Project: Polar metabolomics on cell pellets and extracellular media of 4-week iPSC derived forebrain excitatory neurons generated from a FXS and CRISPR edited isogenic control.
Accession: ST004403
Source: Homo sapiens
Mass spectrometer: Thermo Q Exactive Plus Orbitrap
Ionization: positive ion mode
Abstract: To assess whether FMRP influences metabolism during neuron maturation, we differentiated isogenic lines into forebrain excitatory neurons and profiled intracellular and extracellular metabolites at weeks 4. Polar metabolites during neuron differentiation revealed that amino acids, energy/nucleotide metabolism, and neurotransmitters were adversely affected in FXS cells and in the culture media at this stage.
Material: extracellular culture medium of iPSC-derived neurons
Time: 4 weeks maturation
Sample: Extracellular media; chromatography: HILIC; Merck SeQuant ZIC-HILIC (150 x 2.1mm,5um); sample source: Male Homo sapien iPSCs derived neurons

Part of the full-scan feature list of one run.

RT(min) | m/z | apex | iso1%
8.28 | 731.164 | 3.5e5 | 36
8.28 | 87.056 | 3.1e5 | -
8.28 | 345.076 | 2.3e5 | -
8.28 | 155.043 | 1.8e5 | -
8.28 | 586.214 | 8.2e4 | -
8.28 | 115.076 | 6.0e4 | -
8.28 | 313.176 | 5.7e4 | -
8.31 | 177.025 | 7.8e5 | -
8.31 | 96.081 | 6.9e5 | -
8.31 | 192.999 | 1.3e5 | -
8.31 | 519.141 | 1.2e5 | -
8.31 | 166.046 | 5.7e4 | -
8.31 | 436.342 | 5.6e4 | -
8.33 | 190.071 | 8.6e4 | -
8.36 | 122.007 | 7.7e4 | -
8.36 | 161.082 | 7.0e4 | -
8.36 | 206.067 | 6.1e4 | -
8.36 | 251.989 | 5.9e4 | -
8.36 | 133.080 | 5.0e4 | -
8.38 | 387.087 | 1.2e5 | -
8.38 | 144.928 | 1.1e5 | -
8.38 | 388.181 | 1.0e5 | -
8.38 | 141.051 | 5.0e4 | -
8.40 | 128.954 | 4.0e5 | -
8.40 | 267.097 | 1.4e5 | -
8.40 | 218.039 | 8.7e4 | -
8.40 | 120.045 | 8.4e4 | -
8.40 | 141.077 | 5.4e4 | -
8.40 | 94.046 | 5.2e4 | -
8.43 | 118.061 | 7.3e5 | -
8.43 | 164.029 | 1.3e5 | -
8.43 | 216.015 | 1.1e5 | -
8.43 | 219.098 | 7.5e4 | -
8.43 | 219.073 | 7.2e4 | -
8.43 | 184.133 | 6.1e4 | -
8.43 | 201.044 | 5.7e4 | -
8.45 | 268.103 | 7.0e4 | -
8.45 | 138.055 | 6.6e4 | -
8.48 | 87.045 | 1.2e5 | -
8.48 | 347.156 | 1.2e5 | -
8.48 | 305.071 | 8.4e4 | -
8.48 | 492.130 | 7.2e4 | -
8.48 | 283.089 | 7.2e4 | -
8.48 | 155.107 | 5.3e4 | -
8.48 | 180.113 | 5.1e4 | -
8.48 | 286.238 | 4.6e4 | -
8.50 | 156.062 | 1.9e5 | -
8.50 | 327.065 | 1.8e5 | -
8.50 | 180.062 | 9.4e4 | -
8.50 | 331.045 | 8.9e4 | -
8.50 | 398.045 | 8.9e4 | -
8.50 | 128.144 | 6.0e4 | -
8.50 | 110.097 | 5.1e4 | -
8.50 | 178.035 | 4.5e4 | -
8.52 | 277.038 | 6.0e5 | -
8.52 | 255.044 | 3.6e5 | -
8.52 | 404.063 | 1.7e5 | -
8.52 | 339.021 | 1.7e5 | -
8.52 | 156.096 | 1.6e5 | -
8.52 | 244.078 | 1.4e5 | -
8.52 | 147.169 | 1.2e5 | -
8.52 | 361.101 | 1.2e5 | -
8.52 | 175.119 | 1.1e5 | -
8.52 | 293.012 | 1.0e5 | -
8.52 | 173.082 | 8.0e4 | -
8.52 | 509.092 | 7.9e4 | -
8.52 | 198.128 | 5.5e4 | -
8.52 | 111.094 | 4.4e4 | -
8.55 | 148.060 | 2.6e5 | -
8.55 | 382.068 | 2.4e5 | -
8.55 | 317.039 | 2.0e5 | -
8.55 | 274.088 | 1.4e5 | -
8.55 | 184.027 | 1.3e5 | -
8.55 | 263.146 | 1.0e5 | -
8.55 | 341.016 | 6.8e4 | -
8.55 | 197.041 | 6.7e4 | -
8.55 | 186.197 | 5.9e4 | -
8.55 | 113.046 | 5.7e4 | -
8.55 | 235.059 | 5.7e4 | -
8.55 | 213.094 | 5.2e4 | -
8.55 | 200.237 | 4.7e4 | -
8.57 | 76.040 | 5.3e5 | -
8.57 | 233.062 | 3.8e5 | -
8.57 | 111.069 | 2.6e5 | -
8.57 | 165.988 | 2.1e5 | -
8.57 | 135.067 | 2.0e5 | -
8.57 | 271.021 | 1.9e5 | -
8.57 | 290.066 | 1.7e5 | -
8.57 | 360.086 | 9.4e4 | -
8.57 | 214.099 | 9.3e4 | -
8.57 | 213.123 | 8.3e4 | -
8.57 | 331.965 | 8.3e4 | -
8.57 | 162.025 | 7.7e4 | -
8.57 | 113.091 | 7.1e4 | -
8.57 | 203.052 | 6.9e4 | -
8.57 | 260.055 | 6.4e4 | -
8.57 | 160.181 | 6.4e4 | -
8.57 | 302.196 | 5.1e4 | -
8.60 | 88.040 | 7.0e5 | -
8.60 | 153.077 | 6.5e5 | -
8.60 | 140.043 | 6.0e5 | -
8.60 | 101.035 | 4.4e5 | -
8.60 | 119.058 | 4.1e5 | -
8.60 | 367.164 | 2.4e5 | -
8.60 | 364.121 | 1.5e5 | -
8.60 | 72.056 | 1.4e5 | -
8.60 | 88.058 | 1.2e5 | -
8.60 | 176.093 | 9.0e4 | -
8.60 | 170.129 | 8.2e4 | -
8.60 | 455.185 | 8.2e4 | -
8.60 | 296.070 | 8.0e4 | -
8.62 | 358.113 | 6.6e5 | 18
8.62 | 87.092 | 6.4e5 | -
8.62 | 156.017 | 1.8e5 | -
8.62 | 220.019 | 1.8e5 | -
8.62 | 600.283 | 1.7e5 | -
8.62 | 238.045 | 1.6e5 | -
8.62 | 338.104 | 1.4e5 | -
8.62 | 445.165 | 1.4e5 | -
8.62 | 339.169 | 1.3e5 | -
8.62 | 214.067 | 1.3e5 | -
8.62 | 252.048 | 1.1e5 | -
8.62 | 319.034 | 1.1e5 | -
8.62 | 151.017 | 9.2e4 | -
8.62 | 122.033 | 8.2e4 | -
8.62 | 402.076 | 8.0e4 | -
8.62 | 73.040 | 7.8e4 | -
8.62 | 260.027 | 7.2e4 | -
8.62 | 249.108 | 6.8e4 | -
8.62 | 249.039 | 6.8e4 | -
8.62 | 206.190 | 6.6e4 | -
8.62 | 290.269 | 3.9e4 | -
8.64 | 380.095 | 2.3e5 | -
8.64 | 216.063 | 2.1e5 | -
8.64 | 326.280 | 5.0e4 | -
8.67 | 355.061 | 1.4e5 | -
8.67 | 156.058 | 9.3e4 | -
8.67 | 184.064 | 8.8e4 | -
8.67 | 271.143 | 8.7e4 | -
8.67 | 367.121 | 7.4e4 | -
8.67 | 167.118 | 6.3e4 | -
8.69 | 333.080 | 2.1e5 | -
8.69 | 284.033 | 1.8e5 | -
8.69 | 222.029 | 1.5e5 | -
8.69 | 169.046 | 8.4e4 | -
8.69 | 225.016 | 6.0e4 | -
8.72 | 198.085 | 6.4e5 | -
8.72 | 262.051 | 3.2e5 | -
8.72 | 266.087 | 2.8e5 | -
8.72 | 214.059 | 1.3e5 | -
8.72 | 249.054 | 9.0e4 | -
8.72 | 158.093 | 7.3e4 | -
8.72 | 285.119 | 6.7e4 | -
8.72 | 601.286 | 5.6e4 | -
8.72 | 130.098 | 5.5e4 | -
8.72 | 195.088 | 5.5e4 | -
8.72 | 288.069 | 5.3e4 | -
8.72 | 185.070 | 5.2e4 | -
8.74 | 162.076 | 7.1e5 | -
8.74 | 176.103 | 5.5e5 | -
8.74 | 144.066 | 5.3e5 | -
8.74 | 159.076 | 5.2e5 | -
8.74 | 148.133 | 1.3e5 | -
8.74 | 228.037 | 1.3e5 | -
8.74 | 189.994 | 8.7e4 | -
8.74 | 168.012 | 6.7e4 | -
8.74 | 220.067 | 6.6e4 | -
8.74 | 206.040 | 5.7e4 | -
8.74 | 164.107 | 5.6e4 | -
8.74 | 270.148 | 5.1e4 | -
8.74 | 125.000 | 4.9e4 | -
8.74 | 223.169 | 4.7e4 | -
8.76 | 89.108 | 3.1e5 | -
8.76 | 212.212 | 7.9e4 | -
8.76 | 138.058 | 6.2e4 | -
8.76 | 185.165 | 5.8e4 | -
8.76 | 75.094 | 5.5e4 | -
8.76 | 212.165 | 4.5e4 | -
8.79 | 124.041 | 1.5e5 | -
8.79 | 182.022 | 1.1e5 | -
8.79 | 148.116 | 6.8e4 | -
8.79 | 112.040 | 5.5e4 | -
8.79 | 182.081 | 5.2e4 | -
8.79 | 188.093 | 5.2e4 | -
8.79 | 200.165 | 5.1e4 | -
8.79 | 167.107 | 5.0e4 | -
8.79 | 187.144 | 4.6e4 | -
8.81 | 186.124 | 8.2e4 | -
8.81 | 150.055 | 6.3e4 | -
8.81 | 155.093 | 6.3e4 | -
8.81 | 173.165 | 4.8e4 | -
8.81 | 220.119 | 4.6e4 | -
8.81 | 355.011 | 4.6e4 | -
8.84 | 112.112 | 1.8e5 | -
8.84 | 168.102 | 6.3e4 | -
8.84 | 216.985 | 5.7e4 | -
8.84 | 89.060 | 5.1e4 | -
8.84 | 201.087 | 4.9e4 | -
8.84 | 71.069 | 4.4e4 | -
8.84 | 383.217 | 4.3e4 | -
